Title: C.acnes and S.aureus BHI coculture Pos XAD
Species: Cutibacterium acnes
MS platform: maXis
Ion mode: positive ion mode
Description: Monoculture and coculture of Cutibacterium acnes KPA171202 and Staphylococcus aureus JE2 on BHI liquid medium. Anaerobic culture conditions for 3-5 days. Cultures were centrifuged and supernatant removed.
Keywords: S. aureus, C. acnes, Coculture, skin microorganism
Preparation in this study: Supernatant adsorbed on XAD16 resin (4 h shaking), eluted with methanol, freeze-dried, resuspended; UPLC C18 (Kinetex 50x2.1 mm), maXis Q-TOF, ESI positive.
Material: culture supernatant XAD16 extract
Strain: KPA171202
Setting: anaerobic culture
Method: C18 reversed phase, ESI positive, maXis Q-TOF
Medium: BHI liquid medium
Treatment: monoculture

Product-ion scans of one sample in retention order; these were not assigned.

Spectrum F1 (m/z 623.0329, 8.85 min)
Intense [over 20%]	623.031	558.018	540.006	477.988	475.992	455.985	393.970
Moderate [5 to 20%]	541.009	478.988	457.980	416.956	415.971	413.976	395.966	351.958	331.952	289.943
Faint [up to 5%]	353.956

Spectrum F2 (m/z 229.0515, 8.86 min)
Intense [over 20%]	183.092
Moderate [5 to 20%]	184.096	148.084	142.072
Faint [up to 5%]	227.156	189.074	188.073	172.093	171.080	153.099	149.088	126.098	113.063	107.076	95.063

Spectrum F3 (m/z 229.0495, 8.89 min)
Intense [over 20%]	183.092
Moderate [5 to 20%]	189.111	184.095	148.088
Faint [up to 5%]	211.180	168.072	159.118	157.102	155.064	145.079	142.070	121.079	116.052	115.057

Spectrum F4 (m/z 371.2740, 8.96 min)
Intense [over 20%]	371.277
Moderate [5 to 20%]	369.243	324.226	290.057	281.077	242.088	227.047	225.113	221.140	205.194	191.180	185.041	183.061	152.080	120.081	114.057	105.072	98.100

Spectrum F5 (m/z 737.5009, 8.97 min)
Intense [over 20%]	737.502
Moderate [5 to 20%]	230.113	229.143	101.073
Faint [up to 5%]	735.355	735.293	608.235	560.264	504.221	478.255	421.191	366.219	331.158	317.114	305.117	276.095	268.125	215.133

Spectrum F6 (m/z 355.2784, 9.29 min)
Intense [over 20%]	355.282
Moderate [5 to 20%]	165.098	147.077	133.071	132.987	119.055
Faint [up to 5%]	353.260	316.266	315.258	309.144	308.131	298.028	183.102	171.066	156.080	152.074	109.099	96.996

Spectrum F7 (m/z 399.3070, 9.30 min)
Intense [over 20%]	399.307
Moderate [5 to 20%]	336.225	291.170	193.129
Faint [up to 5%]	337.132	330.237	292.183	256.102	244.114	244.064	234.112	226.046	195.059	181.081	173.001	155.081	142.948	110.069

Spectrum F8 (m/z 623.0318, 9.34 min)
Intense [over 20%]	623.033	558.016	540.006	477.989	475.992
Moderate [5 to 20%]	541.008	457.982	455.986	415.974	413.976	393.970	351.956	331.954	289.945
Faint [up to 5%]	559.016	395.967	353.955	349.964

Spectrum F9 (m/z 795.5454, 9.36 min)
Intense [over 20%]	795.544
Moderate [5 to 20%]	486.213
Faint [up to 5%]	793.411	757.513	700.249	577.221	440.178	431.153	406.176	365.172	347.179	263.155	245.135	245.084	244.121	230.116	229.156	211.135

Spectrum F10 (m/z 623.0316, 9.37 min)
Intense [over 20%]	623.031	558.017	540.007	477.990	475.994	393.971
Moderate [5 to 20%]	620.443	541.009	478.987	457.983	455.987	415.973	413.979	353.954	351.956	331.952	289.942	287.944

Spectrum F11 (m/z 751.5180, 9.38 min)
Intense [over 20%]	751.518
Faint [up to 5%]	576.296	438.205	437.192	399.200	364.192	358.173	347.247	341.192	341.046	277.126	261.119	259.112	215.137	211.027	184.074	183.149	116.074

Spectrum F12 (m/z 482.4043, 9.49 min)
Intense [over 20%]	283.174	195.122	177.111	133.087
Moderate [5 to 20%]	480.271	435.203	240.152	239.146	211.139
Faint [up to 5%]	343.223	298.046	295.180	284.165	283.109	265.116	223.062	178.120	151.096

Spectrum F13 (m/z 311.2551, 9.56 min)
Intense [over 20%]	311.256
Moderate [5 to 20%]	309.319	309.205	285.140	282.069	254.105	197.100	179.116	150.068	148.120	132.989
Faint [up to 5%]	269.159	268.159	263.151	211.101	205.071	149.129	139.112

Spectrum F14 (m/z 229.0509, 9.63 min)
Intense [over 20%]	184.092	183.091
Moderate [5 to 20%]	189.116	187.061	186.093	181.100	161.036	155.060	148.087	131.063	125.069
Faint [up to 5%]	183.053	156.082	146.061	142.061	137.113	133.069	95.026

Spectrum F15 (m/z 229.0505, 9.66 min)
Intense [over 20%]	183.093
Moderate [5 to 20%]	184.096	148.087
Faint [up to 5%]	199.181	189.113	186.097	171.081	150.078	133.080	121.080	107.065

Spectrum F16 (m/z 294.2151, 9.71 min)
Intense [over 20%]	294.217	249.160	221.165
Moderate [5 to 20%]	250.163	248.139	247.144	213.113	191.118	153.131	137.071	125.073	121.102
Faint [up to 5%]	207.110	191.078	166.126	130.065	119.962	95.092

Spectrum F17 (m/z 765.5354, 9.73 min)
Intense [over 20%]	765.536
Moderate [5 to 20%]	132.105
Faint [up to 5%]	763.268	723.340	449.192	372.167	352.182	339.055	331.013	313.079	305.080	267.083	259.100	244.127	199.079	134.094	120.085	116.071

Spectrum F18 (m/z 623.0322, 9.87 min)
Intense [over 20%]	623.031	558.015	540.007	477.989	475.992
Moderate [5 to 20%]	559.018	541.009	457.980	455.985	415.972	413.977	393.971	351.959	331.954	289.945
Faint [up to 5%]	478.992	352.944	287.947

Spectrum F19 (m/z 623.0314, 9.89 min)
Intense [over 20%]	623.031	558.016	540.006	477.988	475.993	393.970
Moderate [5 to 20%]	541.008	455.988	415.971	413.977	353.956	351.961	331.955	289.944
Faint [up to 5%]	559.028	457.983	395.969	269.937

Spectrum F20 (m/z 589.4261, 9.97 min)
Intense [over 20%]	589.426	587.549
Faint [up to 5%]	587.412	459.315	446.189	400.169	393.209	378.158	342.072	338.033	316.085	310.308	254.111	229.156	162.094	147.077	132.990	112.080

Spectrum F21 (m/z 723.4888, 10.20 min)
Intense [over 20%]	686.443	685.438	607.391	551.328	495.265
Moderate [5 to 20%]	664.456	663.452	608.394	552.331	496.271	439.199
Faint [up to 5%]	685.367	553.336

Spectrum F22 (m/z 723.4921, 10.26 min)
Intense [over 20%]	686.441	685.435	607.389	551.330	495.266
Moderate [5 to 20%]	664.465	663.461	609.387	608.392	552.331	496.264	439.206
Faint [up to 5%]	721.473	440.206

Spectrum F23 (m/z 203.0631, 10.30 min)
Intense [over 20%]	203.062
Moderate [5 to 20%]	188.039	187.121	184.038	163.035	161.092	158.119	148.075	146.071	145.076	140.107
Faint [up to 5%]	201.077	149.062	143.075	122.087	120.077

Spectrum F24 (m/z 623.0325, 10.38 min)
Intense [over 20%]	623.032	558.017	540.006	477.989	475.991
Moderate [5 to 20%]	541.008	478.984	457.983	455.987	415.969	413.975	393.971	351.958	331.951	289.943	204.974
Faint [up to 5%]	559.017	373.961

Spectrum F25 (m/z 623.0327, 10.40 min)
Intense [over 20%]	623.032	558.015	540.006	477.989	475.995	455.986	393.971
Moderate [5 to 20%]	559.015	541.010	478.984	415.973	413.978	371.962	353.954	351.962	331.952	269.936
Faint [up to 5%]	204.972

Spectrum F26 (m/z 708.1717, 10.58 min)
Intense [over 20%]	708.174	361.025	355.064	300.063
Moderate [5 to 20%]	705.339	431.076	375.096	357.068	356.065	301.052	299.058	295.146	288.011	285.007	244.134	225.076	225.043	224.072

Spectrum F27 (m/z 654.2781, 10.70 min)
Intense [over 20%]	567.267	566.260	453.181	370.141	282.279	244.127
Moderate [5 to 20%]	654.276	611.285	610.294	483.224	455.179	454.175	409.143	396.118	384.188	299.306	234.020	132.986

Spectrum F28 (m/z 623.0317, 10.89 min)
Intense [over 20%]	623.031	558.018	540.004	477.991	475.999	455.987
Moderate [5 to 20%]	541.010	478.987	457.976	415.973	413.977	395.968	393.973	351.960	331.957	289.939	287.951	248.983

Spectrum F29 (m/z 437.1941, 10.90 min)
Intense [over 20%]	437.195
Moderate [5 to 20%]	435.273	403.268	393.156	307.078	245.092	233.070	223.108	199.089	190.090	184.210	183.105	171.097	148.929	138.086	132.986	121.083	102.092

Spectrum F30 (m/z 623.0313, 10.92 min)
Intense [over 20%]	623.033	558.017	540.006	477.990
Moderate [5 to 20%]	541.011	475.995	455.988	416.969	415.972	413.977	393.968	353.951	351.959	331.952	290.926	289.945	125.992
Faint [up to 5%]	309.954
